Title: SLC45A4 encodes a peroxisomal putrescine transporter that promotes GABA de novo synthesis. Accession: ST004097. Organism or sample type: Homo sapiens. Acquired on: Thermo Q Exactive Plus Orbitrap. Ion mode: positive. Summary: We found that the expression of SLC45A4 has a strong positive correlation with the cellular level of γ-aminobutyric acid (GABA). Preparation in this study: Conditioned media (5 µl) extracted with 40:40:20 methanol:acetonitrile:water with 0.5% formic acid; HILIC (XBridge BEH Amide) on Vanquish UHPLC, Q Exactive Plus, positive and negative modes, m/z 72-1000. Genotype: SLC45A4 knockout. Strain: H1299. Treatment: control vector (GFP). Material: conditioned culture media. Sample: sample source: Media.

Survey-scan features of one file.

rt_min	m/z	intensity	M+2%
6.39	152.203	3.2e5	-
6.58	176.140	6.0e5	-
6.59	86.061	3.6e5	-
6.60	132.077	1.0e6	-
6.61	132.066	3.8e6	-
6.61	162.907	4.1e5	-
6.62	90.056	5.0e5	-
6.79	151.109	1.0e6	-
6.82	181.029	3.4e6	-
6.82	162.113	3.7e5	-
6.83	114.103	4.1e5	-
6.89	175.001	6.8e5	-
6.89	365.136	4.0e5	-
6.89	202.994	2.9e5	-
6.89	241.050	5.9e5	-
6.89	129.066	3.6e5	-
6.90	140.002	5.6e5	-
6.90	194.103	2.5e5	-
6.90	200.005	3.8e5	-
6.91	194.118	5.0e5	-
6.91	165.051	7.5e5	-
6.91	106.087	2.7e5	-
6.91	176.997	2.6e5	-
6.92	200.023	6.7e5	-
6.92	222.055	4.7e5	-
6.92	139.988	2.8e5	-
6.92	214.988	2.5e5	-
6.93	199.001	5.4e6	-
6.93	571.933	5.0e6	5
6.93	554.906	4.1e6	4
6.93	200.997	2.1e6	-
6.93	537.879	9.7e5	-
6.93	569.937	9.4e5	-
6.93	552.911	7.8e5	-
6.93	588.959	3.1e5	-
6.93	578.906	5.3e5	-
6.93	187.058	2.7e5	-
6.97	102.055	2.9e5	-
7.00	383.204	1.8e6	-
7.00	120.066	1.4e6	-
7.41	131.118	3.5e5	-
7.44	166.054	3.4e5	-
7.52	171.077	1.1e6	-
7.52	151.048	3.4e5	-
7.52	84.045	5.3e6	-
7.53	148.074	5.5e5	-
7.54	147.077	7.4e7	1
7.54	130.050	2.4e7	-
7.54	169.059	7.2e6	-
7.54	101.071	1.5e6	-
7.54	191.040	1.4e6	-
7.54	185.033	4.9e5	-
7.55	85.048	2.9e5	-
7.56	290.966	2.9e5	-
7.57	419.276	4.8e5	-
7.57	379.253	3.5e5	-
7.71	106.050	4.6e5	-
7.82	155.043	2.9e5	-
7.83	177.025	4.5e5	-
7.84	133.061	3.1e6	-
7.98	258.110	2.9e5	-
8.14	181.994	4.3e5	-
8.17	182.978	2.6e5	-
8.41	225.149	4.0e5	-
8.44	146.165	3.5e5	-
8.44	128.954	3.2e5	-
8.45	297.058	2.5e5	-
8.54	162.907	4.1e5	-
8.72	157.134	2.2e6	-
8.76	176.140	4.7e5	-
8.76	148.061	9.4e6	1
8.76	130.050	1.2e6	-
8.76	156.077	8.3e5	-
8.76	84.045	6.7e5	-
8.76	192.025	4.4e5	-
8.76	208.044	3.3e5	-
8.77	102.056	3.5e5	-
8.83	102.067	2.7e5	-
8.92	134.045	4.5e5	-
8.93	114.103	2.7e5	-
9.35	337.105	2.7e5	-
9.39	111.056	2.5e5	-
9.45	257.100	3.0e5	-
9.50	147.077	7.3e5	-
9.54	277.128	2.9e5	-
9.55	142.939	1.2e6	-
9.57	257.933	4.5e5	-
9.57	378.249	1.7e6	-
9.57	361.222	1.1e6	-
9.57	262.888	6.3e5	-
9.57	360.181	5.0e5	-
9.57	343.154	3.8e5	-
9.57	183.965	3.1e5	-
9.60	332.150	3.1e5	-
9.64	203.068	2.5e5	-
9.83	230.079	2.5e5	-
9.83	383.204	1.4e6	-
9.97	384.208	2.7e5	-
9.98	337.105	2.5e5	-
10.01	261.110	2.7e5	-
10.10	241.031	5.2e5	10
10.41	181.994	3.5e5	-
10.54	162.907	3.4e5	-
10.72	419.276	3.7e5	-
10.74	117.104	3.9e5	-
10.78	181.139	3.0e7	-
10.78	175.119	3.6e6	-
10.78	180.136	1.2e6	-
10.78	203.121	9.7e5	-
10.79	182.136	4.1e5	-
10.88	134.130	5.7e5	-
10.88	74.079	5.4e5	-
10.89	132.115	2.3e6	-
10.90	127.098	3.0e5	-
10.90	135.114	6.2e6	-
10.92	117.104	5.9e5	-
10.92	151.109	4.3e5	-
10.93	130.098	7.1e5	-
11.16	138.114	5.0e5	-
11.17	139.135	1.3e6	-
11.17	121.088	2.8e5	-
11.20	117.104	3.5e5	-
11.33	122.109	5.5e5	-
11.55	130.087	3.8e5	-
11.59	147.113	1.3e6	-
11.67	84.081	2.9e5	-
12.65	176.140	2.6e5	-
13.12	154.073	8.4e5	-
13.74	202.084	3.6e5	-
14.98	419.276	2.5e5	-
15.54	128.954	4.2e5	-
15.57	314.181	2.8e5	-
15.62	165.051	8.7e5	-
15.62	257.100	3.9e5	-
15.62	270.155	3.9e5	-
15.62	176.140	3.5e5	-
15.63	146.165	2.5e5	-
15.69	118.087	8.6e6	-
15.69	209.102	4.5e5	-
15.69	245.150	3.1e5	-
15.69	226.129	2.8e5	-
15.69	343.145	2.7e5	-
15.70	106.087	4.1e5	-
15.71	133.097	3.3e5	-
15.71	130.061	6.1e5	-
15.71	182.103	3.1e5	-
15.72	139.050	3.7e5	-
15.73	181.139	3.0e5	-
15.75	112.051	9.2e5	-
15.75	144.041	4.5e5	-
15.75	87.045	3.2e5	-
15.76	122.082	1.9e6	-
15.76	89.035	1.1e6	-
15.77	252.144	3.5e5	-
15.77	142.948	4.6e5	-
15.78	208.044	4.1e5	-
15.78	156.077	4.0e5	-
15.79	116.071	4.2e5	-
15.79	188.128	2.8e5	-
15.81	104.071	8.2e5	-
15.81	186.062	3.6e5	-
15.84	134.081	3.8e5	-
15.90	148.097	2.7e5	-
16.03	88.051	2.3e6	-
16.05	279.159	1.0e6	-
16.14	340.249	2.9e5	-
16.33	217.107	3.6e5	-
16.47	327.142	4.8e5	-
16.49	312.254	7.2e5	-
16.51	210.134	2.7e5	-
16.60	156.041	5.4e5	-
16.67	166.108	3.7e5	-
16.70	175.097	2.8e5	-
16.82	132.102	2.9e5	-
16.88	144.982	5.1e5	-
16.92	100.076	4.1e5	-
16.97	344.228	6.5e5	-
16.97	88.076	5.4e5	-
17.07	212.150	7.1e5	-
17.11	300.202	9.4e5	-
17.17	151.097	2.7e6	-
17.34	388.254	4.0e5	-
17.58	168.123	1.4e6	-
17.58	196.126	2.8e5	-
17.79	89.060	2.5e5	-
17.82	228.196	3.2e5	-
17.86	239.128	5.8e5	-
17.87	288.290	4.1e5	-
17.91	371.316	7.2e5	-
17.91	388.342	5.6e5	-
17.91	393.298	2.7e5	-
17.93	391.285	3.4e5	-
17.98	122.097	1.5e6	-
17.98	383.204	1.1e6	-
17.98	261.110	2.5e5	-
17.99	419.316	5.9e5	-
17.99	488.395	2.6e5	-
18.14	138.092	4.6e5	-
18.34	680.481	5.2e5	-
18.55	647.459	5.8e5	11
18.97	130.159	2.8e5	-
19.13	310.202	6.2e5	-
19.15	203.068	3.7e5	-
19.81	178.123	4.0e5	-
19.99	102.128	1.3e6	-
20.12	116.107	3.6e5	-
20.29	154.073	5.2e5	-
20.51	88.113	2.1e6	-
20.75	88.051	1.5e6	-
20.78	129.103	4.4e5	-
21.41	115.087	1.6e6	-
21.64	117.114	2.8e5	-
21.67	176.140	5.6e5	-
